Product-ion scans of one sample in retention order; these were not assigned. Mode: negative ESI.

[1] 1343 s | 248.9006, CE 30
154.9729 | 1.000
112.9845 | 0.762

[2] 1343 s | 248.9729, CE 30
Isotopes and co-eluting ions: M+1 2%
248.9734 | 1.000
154.9730 | 0.037
112.9845 | 0.031

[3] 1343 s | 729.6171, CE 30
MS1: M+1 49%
65.9985 | 1.000
618.2734 | 0.959
70.0428 | 0.849
147.8184 | 0.832
491.7520 | 0.817
365.3577 | 0.808
99.9381 | 0.787

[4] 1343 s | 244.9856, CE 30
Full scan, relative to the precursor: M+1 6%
180.9888 | 1.000
118.9231 | 0.212
112.9844 | 0.030
224.0146 | 0.028

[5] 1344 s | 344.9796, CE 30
280.9834 | 1.000
112.9845 | 0.455
68.9946 | 0.137
93.0164 | 0.072
130.9917 | 0.067
325.2591 | 0.058
190.9036 | 0.054
217.2513 | 0.052
59.0203 | 0.051

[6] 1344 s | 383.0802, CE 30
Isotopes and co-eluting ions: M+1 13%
112.9845 | 1.000
68.9944 | 0.125
221.1991 | 0.121
130.1024 | 0.023

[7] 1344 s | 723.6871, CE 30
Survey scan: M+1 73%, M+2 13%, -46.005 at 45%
93.0165 | 1.000
723.6866 | 0.409
496.9009 | 0.097
376.8863 | 0.082
88.9250 | 0.080
512.2638 | 0.076
334.9917 | 0.076
304.3613 | 0.070

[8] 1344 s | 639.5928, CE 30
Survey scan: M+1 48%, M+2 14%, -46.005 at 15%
93.0166 | 1.000
639.5925 | 0.857
619.5858 | 0.082
224.1060 | 0.070
224.0936 | 0.056
91.0210 | 0.040
177.9801 | 0.036
94.9959 | 0.036
73.0102 | 0.033
110.9010 | 0.031
130.0823 | 0.031
69.8941 | 0.029
397.3661 | 0.029
200.9978 | 0.027
290.1455 | 0.026

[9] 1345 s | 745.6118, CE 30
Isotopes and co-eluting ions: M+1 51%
699.6017 | 1.000
434.1440 | 0.993
680.0773 | 0.949
403.1012 | 0.897
552.1882 | 0.873
297.8589 | 0.840
377.4662 | 0.837
266.1663 | 0.824
527.4235 | 0.820
116.1488 | 0.805
241.9184 | 0.798
52.0524 | 0.765
182.2041 | 0.727
61.0247 | 0.724
105.8752 | 0.698

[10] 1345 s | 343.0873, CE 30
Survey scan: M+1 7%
112.9845 | 1.000
68.9945 | 0.228

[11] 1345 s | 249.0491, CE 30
154.9730 | 1.000
112.9845 | 0.803
249.0455 | 0.180

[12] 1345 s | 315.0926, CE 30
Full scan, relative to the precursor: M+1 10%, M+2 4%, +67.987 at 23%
112.9845 | 1.000
68.9945 | 0.212

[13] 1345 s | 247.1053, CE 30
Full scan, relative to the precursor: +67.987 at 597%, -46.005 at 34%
113.0345 | 1.000
201.0990 | 0.460
223.9610 | 0.412
87.0551 | 0.176
59.0490 | 0.120
112.9844 | 0.074
57.0333 | 0.072
103.0390 | 0.055
93.0165 | 0.033
219.1018 | 0.032
78.0548 | 0.030
74.0554 | 0.030
88.1097 | 0.027
97.0280 | 0.027
78.0372 | 0.025
93.9597 | 0.025

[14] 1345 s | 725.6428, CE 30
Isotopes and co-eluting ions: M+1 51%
93.0166 | 1.000
587.1426 | 0.263
511.3263 | 0.257
456.2047 | 0.256
112.9841 | 0.232
325.7427 | 0.231
344.3619 | 0.225
178.8797 | 0.224
66.9195 | 0.221
594.1456 | 0.217
422.8449 | 0.213
95.8588 | 0.211
628.0870 | 0.202
99.9933 | 0.201
122.9369 | 0.199
55.9134 | 0.196
171.0560 | 0.181

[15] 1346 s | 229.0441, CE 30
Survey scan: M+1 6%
112.9845 | 1.000
68.9945 | 0.272
115.0502 | 0.049
196.9154 | 0.045
113.0345 | 0.043
87.0552 | 0.036

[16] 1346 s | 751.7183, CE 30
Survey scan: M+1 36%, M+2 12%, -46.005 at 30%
93.0166 | 1.000
751.7180 | 0.439
77.8972 | 0.100
611.7543 | 0.095
394.6628 | 0.095
558.8704 | 0.092
664.4443 | 0.092

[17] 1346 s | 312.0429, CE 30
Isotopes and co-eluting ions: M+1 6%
112.9845 | 1.000
68.9945 | 0.136

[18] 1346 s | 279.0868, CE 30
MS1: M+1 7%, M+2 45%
215.1147 | 1.000
243.1099 | 0.852
128.0092 | 0.412
187.1198 | 0.161
115.0502 | 0.105
165.0776 | 0.104
224.9288 | 0.093
113.0346 | 0.078
148.0141 | 0.060
84.8699 | 0.053
155.9139 | 0.053
118.9915 | 0.051
63.8900 | 0.046
61.0615 | 0.045

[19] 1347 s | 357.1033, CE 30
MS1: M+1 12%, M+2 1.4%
112.9845 | 1.000
68.9945 | 0.222

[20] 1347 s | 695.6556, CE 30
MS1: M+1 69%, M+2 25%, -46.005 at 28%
93.0165 | 1.000
695.6549 | 0.583
223.2702 | 0.119
91.0210 | 0.091
223.2570 | 0.078
501.1869 | 0.046
78.0057 | 0.042

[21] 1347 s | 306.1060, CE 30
61.9871 | 1.000
220.7416 | 0.145
247.9801 | 0.020

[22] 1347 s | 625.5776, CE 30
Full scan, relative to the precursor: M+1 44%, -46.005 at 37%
93.0167 | 1.000
625.5766 | 0.873
220.7442 | 0.226
412.6521 | 0.146
284.3086 | 0.123
225.1435 | 0.119
236.7612 | 0.113

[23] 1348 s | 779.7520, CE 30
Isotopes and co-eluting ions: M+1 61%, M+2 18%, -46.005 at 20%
93.0166 | 1.000
779.7479 | 0.398
224.8750 | 0.271
91.0209 | 0.191
403.0747 | 0.146
598.5947 | 0.139
384.6578 | 0.139
428.3810 | 0.133
297.8818 | 0.127
77.9228 | 0.126
346.2010 | 0.125
313.8695 | 0.120
93.0743 | 0.120
149.9619 | 0.120
63.0267 | 0.115
375.8045 | 0.112
63.0048 | 0.107

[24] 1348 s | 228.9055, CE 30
112.9845 | 1.000
68.9945 | 0.258
115.0502 | 0.043
113.0345 | 0.038
196.9155 | 0.035
228.9056 | 0.031
87.0552 | 0.028

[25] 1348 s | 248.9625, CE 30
154.9730 | 1.000
112.9845 | 0.829

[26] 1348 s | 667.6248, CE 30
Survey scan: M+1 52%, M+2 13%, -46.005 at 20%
93.0166 | 1.000
667.6247 | 0.688
222.0372 | 0.181
91.0210 | 0.062
412.2533 | 0.040
124.8404 | 0.038
647.6171 | 0.035
192.2474 | 0.032
167.2046 | 0.031
342.7786 | 0.031
501.3741 | 0.031
397.3456 | 0.029

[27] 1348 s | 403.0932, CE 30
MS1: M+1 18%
115.9196 | 1.000
158.9748 | 0.716
100.9325 | 0.657
112.9846 | 0.148
127.0365 | 0.049
154.9321 | 0.042
336.7191 | 0.034
171.9032 | 0.034
186.1650 | 0.031
244.2066 | 0.031
52.9708 | 0.030
314.3823 | 0.029
66.0034 | 0.028
51.0263 | 0.027
113.8583 | 0.026

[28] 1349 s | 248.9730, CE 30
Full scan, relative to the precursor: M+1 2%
248.9735 | 1.000
154.9730 | 0.024
112.9844 | 0.019

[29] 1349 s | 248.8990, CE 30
154.9730 | 1.000
112.9845 | 0.766

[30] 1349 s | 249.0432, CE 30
154.9730 | 1.000
112.9845 | 0.836

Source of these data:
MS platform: Thermo Q Exactive HF-X Orbitrap
Method: reversed phase C30, polarity switching
Run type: pooled QC
Sample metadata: sec fraction: QC Pool; material: Blood (plasma); chromatography: Reversed phase; Thermo Accucore C30 (150 x 2.1 mm, 2.6 µm); sample source: Plasma VLDL Fraction
Project: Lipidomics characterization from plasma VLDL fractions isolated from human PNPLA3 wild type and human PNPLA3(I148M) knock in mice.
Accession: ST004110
